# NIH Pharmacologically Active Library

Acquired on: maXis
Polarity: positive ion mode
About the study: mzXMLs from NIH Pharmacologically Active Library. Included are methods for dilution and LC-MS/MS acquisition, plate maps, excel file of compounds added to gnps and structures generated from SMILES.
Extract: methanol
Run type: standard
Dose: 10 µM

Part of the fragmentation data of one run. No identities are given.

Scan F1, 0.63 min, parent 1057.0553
ions:
- [136.0745, 43]
- [137.0719, 36]
- [378.8380, 32]
- [804.5679, 34]
- [890.5845, 25]
- [914.4792, 23]
- [943.9031, 28]
- [943.9825, 100]
- [944.9981, 38]
- [945.9772, 28]

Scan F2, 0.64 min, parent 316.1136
ions:
- [119.0916, 63]
- [135.0797, 100]
- [147.0821, 50]
- [154.0173, 77]
- [155.0120, 54]
- [217.8874, 58]
- [244.9508, 51]
- [260.0562, 49]
- [262.0583, 86]
- [266.1173, 56]

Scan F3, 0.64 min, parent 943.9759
ions:
- [351.3231, 38]
- [451.4985, 52]
- [577.0361, 35]
- [717.3352, 28]
- [726.0079, 25]
- [743.6941, 39]
- [756.2635, 40]
- [758.6793, 49]
- [872.0284, 32]
- [943.9886, 100]

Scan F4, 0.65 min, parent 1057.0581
ions:
- [136.0746, 56]
- [590.8397, 23]
- [685.4305, 25]
- [810.9804, 22]
- [874.6400, 21]
- [943.9886, 100]
- [944.9625, 22]
- [947.0256, 25]
- [948.7127, 23]
- [954.6318, 24]

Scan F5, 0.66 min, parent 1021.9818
ions:
- [100.9997, 43]
- [274.1144, 31]
- [606.6188, 31]
- [699.6460, 39]
- [714.7308, 35]
- [739.6992, 28]
- [840.6532, 27]
- [943.9002, 33]
- [944.0133, 100]
- [944.9741, 38]

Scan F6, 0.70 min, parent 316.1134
ions:
- [115.0682, 44]
- [135.1150, 78]
- [147.0815, 53]
- [154.0274, 50]
- [167.0377, 49]
- [196.0686, 37]
- [197.0874, 40]
- [238.1108, 38]
- [260.0552, 100]
- [262.0547, 47]

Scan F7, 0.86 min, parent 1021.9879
ions:
- [101.0077, 48]
- [212.0852, 58]
- [432.7297, 34]
- [509.4993, 41]
- [600.6384, 66]
- [690.6777, 37]
- [817.2048, 48]
- [926.1653, 37]
- [943.9881, 100]
- [945.0528, 41]

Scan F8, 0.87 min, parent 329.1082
ions:
- [109.1033, 45]
- [136.9666, 45]
- [155.0710, 51]
- [198.9247, 37]
- [223.0824, 55]
- [225.0846, 47]
- [268.0976, 100]
- [284.0896, 51]
- [285.1104, 51]
- [292.0552, 58]

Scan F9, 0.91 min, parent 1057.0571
ions:
- [75.9563, 22]
- [136.0767, 18]
- [138.0775, 21]
- [393.9652, 14]
- [715.7147, 23]
- [746.1812, 15]
- [785.6734, 20]
- [837.8383, 14]
- [879.9801, 17]
- [943.9753, 100]

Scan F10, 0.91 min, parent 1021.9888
ions:
- [528.4785, 37]
- [646.9909, 38]
- [673.6261, 33]
- [677.9517, 34]
- [701.1094, 29]
- [713.6342, 47]
- [830.4229, 38]
- [846.3229, 42]
- [943.9943, 100]
- [944.9944, 37]

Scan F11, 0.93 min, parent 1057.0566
ions:
- [136.0732, 58]
- [137.0783, 26]
- [154.1527, 33]
- [462.9722, 28]
- [540.9050, 26]
- [543.9460, 22]
- [685.7740, 29]
- [943.8873, 22]
- [943.9816, 100]
- [946.0043, 21]

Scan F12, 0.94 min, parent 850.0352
ions:
- [272.9061, 35]
- [451.9550, 48]
- [573.6937, 40]
- [655.9731, 35]
- [675.9479, 33]
- [676.0308, 43]
- [695.9808, 33]
- [742.3101, 39]
- [807.9920, 100]
- [809.0206, 44]

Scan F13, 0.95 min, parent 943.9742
ions:
- [337.2456, 34]
- [357.8895, 29]
- [393.0495, 23]
- [490.7516, 26]
- [611.8260, 34]
- [679.1188, 29]
- [770.6443, 24]
- [819.2311, 31]
- [883.6039, 30]
- [943.9823, 100]

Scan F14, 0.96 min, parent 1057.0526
ions:
- [52.8928, 27]
- [107.9690, 23]
- [136.0747, 67]
- [738.6869, 18]
- [805.0225, 17]
- [943.9799, 100]
- [945.0112, 33]
- [945.2639, 16]
- [973.5608, 24]
- [1039.8936, 15]

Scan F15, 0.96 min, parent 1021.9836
ions:
- [586.6137, 35]
- [626.1368, 33]
- [800.0099, 37]
- [843.7142, 40]
- [935.8331, 29]
- [941.8646, 29]
- [943.9916, 100]
- [944.0649, 43]
- [944.3646, 45]
- [945.0013, 60]

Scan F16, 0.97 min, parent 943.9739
ions:
- [222.0104, 98]
- [245.0685, 78]
- [374.4064, 76]
- [538.8937, 92]
- [632.7687, 78]
- [750.6909, 100]
- [776.2188, 78]
- [789.9985, 76]
- [833.1851, 76]
- [846.3183, 84]

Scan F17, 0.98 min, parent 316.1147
ions:
- [119.0890, 49]
- [123.0772, 57]
- [135.1152, 91]
- [140.9576, 54]
- [156.0107, 47]
- [196.0716, 50]
- [199.1914, 47]
- [223.0883, 46]
- [244.0507, 52]
- [260.0568, 100]

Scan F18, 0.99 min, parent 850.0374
ions:
- [325.6902, 31]
- [538.2101, 23]
- [542.7123, 23]
- [549.7831, 24]
- [563.9586, 26]
- [581.1793, 23]
- [681.2526, 30]
- [807.9886, 100]
- [808.0483, 29]
- [808.9583, 26]

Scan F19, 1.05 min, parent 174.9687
ions:
- [113.9351, 19]
- [138.9511, 100]
- [138.9700, 35]
- [143.8575, 3]
- [156.9552, 26]
- [170.9851, 21]
- [174.9666, 27]

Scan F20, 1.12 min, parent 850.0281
ions:
- [391.9256, 34]
- [402.7126, 29]
- [446.6897, 27]
- [506.8830, 31]
- [559.7069, 34]
- [612.7272, 24]
- [657.9985, 33]
- [675.9686, 54]
- [807.9965, 50]
- [808.0079, 100]

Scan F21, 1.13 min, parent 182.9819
ions:
- [97.9682, 100]
- [116.9677, 32]
- [125.8773, 44]
- [139.0663, 15]
- [156.9753, 38]
- [172.9925, 40]
- [174.9825, 47]

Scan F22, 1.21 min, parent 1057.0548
ions:
- [67.9761, 24]
- [136.0732, 68]
- [545.9534, 24]
- [628.0659, 15]
- [804.1476, 18]
- [810.9633, 19]
- [821.7854, 15]
- [899.7762, 23]
- [943.9856, 100]
- [944.9871, 30]

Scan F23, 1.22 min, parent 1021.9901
ions:
- [519.4808, 57]
- [560.6871, 53]
- [652.8573, 45]
- [686.6816, 34]
- [813.2604, 42]
- [869.5614, 43]
- [943.9960, 100]
- [944.9799, 33]
- [945.9435, 47]
- [951.0374, 44]

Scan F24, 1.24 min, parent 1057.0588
ions:
- [136.0712, 100]
- [207.0888, 22]
- [484.1296, 24]
- [510.3308, 26]
- [659.6288, 21]
- [943.9918, 94]
- [944.9733, 48]
- [945.0284, 39]
- [946.0146, 24]
- [948.7620, 25]

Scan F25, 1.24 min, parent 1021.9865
ions:
- [136.0690, 45]
- [587.7234, 41]
- [607.2221, 33]
- [623.3314, 40]
- [786.3163, 35]
- [924.7727, 32]
- [925.8928, 44]
- [943.9817, 100]
- [944.9687, 35]
- [1011.9841, 38]

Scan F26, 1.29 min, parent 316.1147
ions:
- [117.0688, 44]
- [119.0867, 43]
- [123.0572, 42]
- [145.0464, 41]
- [195.1082, 47]
- [197.0843, 51]
- [233.0609, 42]
- [260.0581, 100]
- [262.0538, 41]
- [316.1144, 64]

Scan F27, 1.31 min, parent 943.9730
ions:
- [331.9086, 66]
- [415.1821, 77]
- [430.9016, 59]
- [474.8551, 57]
- [488.4793, 100]
- [622.0103, 80]
- [677.9734, 68]
- [767.6088, 64]
- [776.6959, 64]
- [851.7817, 68]

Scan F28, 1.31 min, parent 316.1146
ions:
- [67.0473, 56]
- [105.0705, 52]
- [108.0600, 52]
- [121.1001, 49]
- [137.8883, 45]
- [169.0881, 46]
- [196.0757, 58]
- [260.0597, 100]
- [262.0670, 49]
- [278.8736, 54]

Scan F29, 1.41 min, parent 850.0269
ions:
- [254.9911, 51]
- [451.9510, 39]
- [586.7873, 44]
- [588.7850, 46]
- [617.7136, 39]
- [675.9896, 41]
- [805.8812, 48]
- [807.9052, 41]
- [807.9985, 100]
- [809.0152, 41]

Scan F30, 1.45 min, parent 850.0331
ions:
- [299.9167, 33]
- [319.9429, 37]
- [371.9604, 40]
- [388.7990, 32]
- [451.9886, 43]
- [503.9919, 52]
- [558.1255, 35]
- [579.7494, 43]
- [686.4200, 32]
- [808.0003, 100]
